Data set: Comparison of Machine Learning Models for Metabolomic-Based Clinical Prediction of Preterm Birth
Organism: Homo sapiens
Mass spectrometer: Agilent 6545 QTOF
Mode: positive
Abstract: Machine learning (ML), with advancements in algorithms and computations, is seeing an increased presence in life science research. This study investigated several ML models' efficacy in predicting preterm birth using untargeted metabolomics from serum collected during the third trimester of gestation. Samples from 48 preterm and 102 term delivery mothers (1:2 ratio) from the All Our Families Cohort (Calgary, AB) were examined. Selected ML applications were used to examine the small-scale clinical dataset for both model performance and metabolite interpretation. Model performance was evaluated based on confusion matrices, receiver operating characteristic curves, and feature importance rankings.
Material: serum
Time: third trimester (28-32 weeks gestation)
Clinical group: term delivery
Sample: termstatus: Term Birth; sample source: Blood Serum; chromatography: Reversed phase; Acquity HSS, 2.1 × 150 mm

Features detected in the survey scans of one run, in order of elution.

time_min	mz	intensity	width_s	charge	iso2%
6.89	492.289	8.1e2	8	2	-
6.90	337.124	2.4e3	4	1	-
6.90	373.218	5.7e2	8	-	-
6.90	411.227	5.1e2	12	-	-
6.90	264.157	1.2e3	4	-	-
6.90	262.140	5.5e2	4	-	-
6.90	349.161	5.3e2	5	-	-
6.91	514.302	6.0e2	6	2	-
6.91	473.234	1.0e3	4	-	-
6.91	323.146	7.0e2	10	-	-
6.91	470.777	5.1e2	7	-	-
6.92	142.056	2.1e3	4	-	-
6.92	238.145	1.3e3	4	-	-
6.92	132.549	3.3e3	4	-	-
6.92	282.101	1.8e3	5	-	-
6.92	465.176	1.1e3	3	-	-
6.92	195.137	1.1e3	7	-	-
6.92	355.171	7.1e2	4	-	-
6.92	162.068	7.0e2	4	-	-
6.92	309.061	6.6e2	5	-	-
6.92	257.046	5.4e2	3	-	-
6.92	274.049	5.2e2	5	-	-
6.93	203.127	2.9e3	3	1	-
6.93	153.091	2.3e3	4	-	-
6.93	112.036	1.6e3	4	-	-
6.93	471.192	1.4e3	3	1	-
6.93	302.044	1.4e3	4	-	-
6.93	287.080	1.3e3	4	-	-
6.93	332.069	8.0e2	4	-	-
6.93	459.164	7.7e2	2	-	-
6.93	271.151	6.4e2	5	-	-
6.93	149.540	5.6e2	3	-	-
6.93	427.224	5.3e2	3	-	-
6.93	490.273	5.2e2	2	-	-
6.94	107.086	1.5e3	4	-	-
6.94	298.073	1.1e3	4	-	-
6.94	458.157	1.0e3	3	-	-
6.94	167.065	9.9e2	5	-	-
6.94	310.086	7.2e2	3	-	-
6.94	198.185	6.8e2	3	-	-
6.94	288.154	6.6e2	3	-	-
6.94	133.051	6.4e2	3	-	-
6.94	230.175	6.2e2	4	-	-
6.94	133.566	6.1e2	3	-	-
6.94	645.314	5.9e2	2	-	-
6.94	304.069	5.4e2	4	-	-
6.94	300.073	5.2e2	4	-	-
6.94	97.101	4.8e2	4	-	-
6.94	263.125	1.1e3	5	-	-
6.95	135.080	2.4e3	3	-	-
6.95	91.054	6.5e2	4	-	-
6.95	241.119	2.0e3	3	1	-
6.95	251.161	1.8e3	11	-	-
6.95	433.239	6.7e2	7	-	-
6.95	439.192	5.4e2	5	-	-
6.96	423.197	1.6e3	5	1	-
6.96	223.094	1.1e3	4	-	-
6.96	326.051	7.8e2	6	-	-
6.97	355.208	1.1e3	4	-	-
6.98	279.038	1.0e3	4	-	-
6.98	283.114	8.4e2	4	-	-
6.98	163.038	7.5e2	4	-	-
6.98	293.098	5.4e2	4	-	-
6.98	217.046	4.9e2	4	-	-
6.98	255.156	4.8e2	10	-	-
6.99	193.120	1.4e3	8	-	-
7.00	337.161	2.3e3	8	-	-
7.01	265.103	2.5e3	4	-	-
7.01	158.962	2.8e3	79	-	-
7.01	160.956	5.0e2	76	-	-
7.02	169.086	5.8e2	11	-	-
7.02	209.151	6.3e2	6	-	-
7.04	295.114	6.3e2	4	-	-
7.04	91.007	5.2e2	59	-	-
7.05	186.148	1.7e3	4	-	-
7.05	483.254	1.3e3	4	-	-
7.05	337.197	6.5e2	4	-	-
7.05	173.165	5.2e2	3	-	-
7.05	425.212	5.7e2	8	-	-
7.06	535.343	1.1e3	8	1	-
7.06	491.317	6.2e2	8	-	-
7.06	353.192	4.8e2	6	-	-
7.07	236.161	2.7e3	7	1	-
7.07	261.109	2.3e3	3	-	-
7.07	579.369	1.4e3	10	-	-
7.07	233.114	1.3e3	5	-	-
7.07	119.085	1.2e3	3	-	-
7.07	292.151	3.1e3	3	-	-
7.07	292.189	7.5e2	3	-	-
7.07	383.202	6.2e2	6	-	-
7.07	624.398	5.8e2	10	-	-
7.08	189.022	1.5e3	4	-	-
7.08	421.181	1.2e3	4	-	-
7.08	235.027	1.2e3	4	-	-
7.08	107.966	8.1e2	13	-	-
7.08	291.018	7.9e2	5	-	-
7.08	221.114	7.2e2	7	-	-
7.08	236.065	6.8e2	5	-	-
7.08	263.023	6.0e2	4	-	-
7.08	276.053	5.9e2	5	-	-
